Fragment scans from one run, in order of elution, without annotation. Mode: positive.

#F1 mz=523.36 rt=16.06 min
506.360: 6.7
184.073: 100.0
104.107: 36.2
86.097: 3.2

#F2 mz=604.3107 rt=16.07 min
555.258: 4.0
327.288: 8.3
322.172: 17.4
321.169: 100.0
286.991: 7.1
253.106: 4.6
236.100: 3.7
235.096: 17.8
167.034: 3.9
150.027: 8.8
149.023: 94.7
104.107: 4.4
81.071: 3.0
69.071: 8.4

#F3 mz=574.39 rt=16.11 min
574.386: 11.1
556.377: 5.5
322.172: 14.7
321.169: 51.1
314.277: 27.3
313.273: 91.3
261.036: 7.9
239.236: 5.6
235.096: 14.0
184.073: 100.0
155.010: 19.2
149.023: 39.4
104.107: 37.7
98.985: 7.7

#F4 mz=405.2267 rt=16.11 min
405.228: 5.8
313.144: 8.3
212.118: 100.0
195.092: 4.5
191.107: 12.0
105.034: 5.6
69.071: 4.5

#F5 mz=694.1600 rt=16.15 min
694.156: 13.8
608.133: 19.3
607.129: 100.0
590.122: 5.3
589.114: 22.0
552.495: 27.6
551.492: 56.8
550.489: 14.2
509.153: 7.4
479.218: 19.3
462.212: 4.6
461.209: 5.7
207.998: 66.2
120.966: 15.1

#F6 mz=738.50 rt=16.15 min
738.502: 3.5
695.462: 4.7
598.488: 5.8
597.484: 14.2
575.503: 6.2
550.490: 38.0
549.487: 100.0
311.258: 3.7
237.221: 3.3
164.008: 15.0
120.966: 4.9

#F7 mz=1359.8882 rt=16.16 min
1359.887: 100.0
1340.294: 0.5
1231.151: 0.6
1164.807: 0.7
1134.711: 0.7
1133.691: 3.0
1076.652: 1.8
1075.653: 3.3
887.557: 2.1
876.968: 0.5
692.445: 3.3
691.436: 10.6
496.333: 0.5
495.327: 4.0

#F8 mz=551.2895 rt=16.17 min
551.288: 26.1
534.281: 31.3
533.279: 86.2
185.076: 6.2
184.073: 100.0
138.022: 4.3
104.107: 16.5
86.097: 4.6

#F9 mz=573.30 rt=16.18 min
556.374: 4.3
513.295: 3.2
314.276: 22.7
313.273: 100.0
261.037: 7.9
239.237: 4.4
184.073: 59.4
155.010: 19.6
104.107: 26.2
98.984: 5.9

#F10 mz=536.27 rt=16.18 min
536.273: 21.1
518.359: 6.9
185.076: 4.7
184.073: 100.0
104.107: 35.4
86.097: 3.7

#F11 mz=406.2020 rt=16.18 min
406.202: 24.8
313.144: 7.4
213.121: 11.6
212.118: 100.0
195.092: 4.5
94.066: 3.2

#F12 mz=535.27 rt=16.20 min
535.270: 73.5
518.360: 8.0
184.073: 100.0
104.107: 37.2
86.097: 4.4

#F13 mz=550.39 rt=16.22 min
550.395: 4.3
533.279: 100.0
185.077: 7.4
184.073: 90.7
138.022: 5.9
104.107: 18.0
86.097: 3.3

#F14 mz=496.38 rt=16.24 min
496.374: 16.7
478.327: 6.3
341.305: 3.6
185.076: 5.0
184.073: 86.9
105.111: 5.0
104.107: 100.0
86.097: 3.6

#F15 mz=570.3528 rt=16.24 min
313.273: 100.0
261.036: 6.0
239.236: 4.6
184.073: 14.2
155.010: 21.1
109.101: 3.5
109.029: 3.7
104.107: 7.0
98.985: 7.4
95.086: 3.2
85.102: 3.3
75.045: 3.6
71.086: 4.1
57.071: 3.7

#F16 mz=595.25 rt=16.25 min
595.249: 100.0
577.271: 4.3
561.450: 7.9
550.474: 3.7
537.295: 38.3
510.293: 9.6
433.233: 10.4
415.219: 42.2
313.272: 24.6
283.019: 45.6
265.008: 18.4
184.074: 3.6
146.982: 6.6
104.107: 25.0

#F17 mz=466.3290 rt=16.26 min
466.328: 15.2
449.322: 7.7
448.318: 22.9
392.293: 7.8
385.292: 4.0
313.329: 12.9
312.325: 51.0
295.318: 24.6
294.315: 100.0
294.282: 4.2
155.010: 9.8

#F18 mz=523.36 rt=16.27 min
506.359: 7.1
184.073: 100.0
104.107: 35.4
86.097: 3.3

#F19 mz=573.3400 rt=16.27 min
556.375: 4.2
314.276: 19.8
313.273: 100.0
261.037: 9.1
239.236: 3.5
184.073: 48.6
155.010: 19.2
104.107: 21.8
98.985: 6.3
95.086: 3.2

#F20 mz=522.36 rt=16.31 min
522.353: 14.3
504.343: 6.9
185.077: 4.2
184.073: 100.0
104.107: 42.2
86.097: 3.0

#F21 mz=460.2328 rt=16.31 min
425.195: 4.0
235.096: 14.4
192.110: 13.2
191.106: 100.0
150.027: 5.2
149.023: 65.6
105.034: 7.9
69.071: 7.2

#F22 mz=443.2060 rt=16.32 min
235.096: 10.4
192.110: 12.3
191.106: 100.0
150.027: 5.6
149.023: 74.0
123.044: 4.8
105.034: 16.6
69.071: 12.3

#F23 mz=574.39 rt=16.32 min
574.388: 8.2
556.376: 5.2
314.277: 28.0
313.273: 100.0
261.037: 10.3
239.237: 5.2
184.073: 66.9
155.010: 22.9
109.029: 3.8
104.107: 32.4
98.985: 8.7
95.086: 3.6
86.097: 3.3
85.102: 3.9

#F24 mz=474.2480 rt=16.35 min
425.195: 3.8
363.172: 4.3
235.096: 10.7
192.110: 12.9
191.106: 100.0
150.027: 6.2
149.023: 75.0
123.044: 3.3
105.034: 6.0
69.071: 7.8

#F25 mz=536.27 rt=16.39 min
536.273: 39.0
518.360: 6.7
185.077: 4.7
184.073: 100.0
104.107: 37.1
86.097: 4.6

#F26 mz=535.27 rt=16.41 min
535.270: 100.0
518.361: 7.2
184.073: 79.2
104.107: 29.8
86.097: 2.5

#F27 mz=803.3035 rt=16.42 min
803.302: 100.0
448.520: 3.8
393.424: 4.3
191.106: 15.5
83.902: 3.6
63.943: 3.3
60.012: 2.8

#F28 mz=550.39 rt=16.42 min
550.389: 7.2
533.279: 100.0
185.076: 3.8
184.073: 67.8
138.022: 44.4
104.107: 10.8

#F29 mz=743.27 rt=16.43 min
743.266: 100.0
603.535: 23.1
571.471: 4.8
550.491: 2.1
549.487: 10.7
431.005: 3.7
195.003: 65.0

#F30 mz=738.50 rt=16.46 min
738.507: 3.6
695.464: 5.5
598.489: 5.6
597.484: 14.5
576.509: 3.1
575.505: 7.7
550.491: 37.3
549.487: 100.0
311.258: 3.6
239.236: 3.2
237.221: 4.5
235.096: 3.7
164.008: 18.3
120.966: 6.8

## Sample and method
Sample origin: Theonella swinhoei
MS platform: Q Exactive
Preparation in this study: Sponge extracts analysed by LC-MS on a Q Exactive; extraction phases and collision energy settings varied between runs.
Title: Theonella swinhoei (white chemotype)
MassIVE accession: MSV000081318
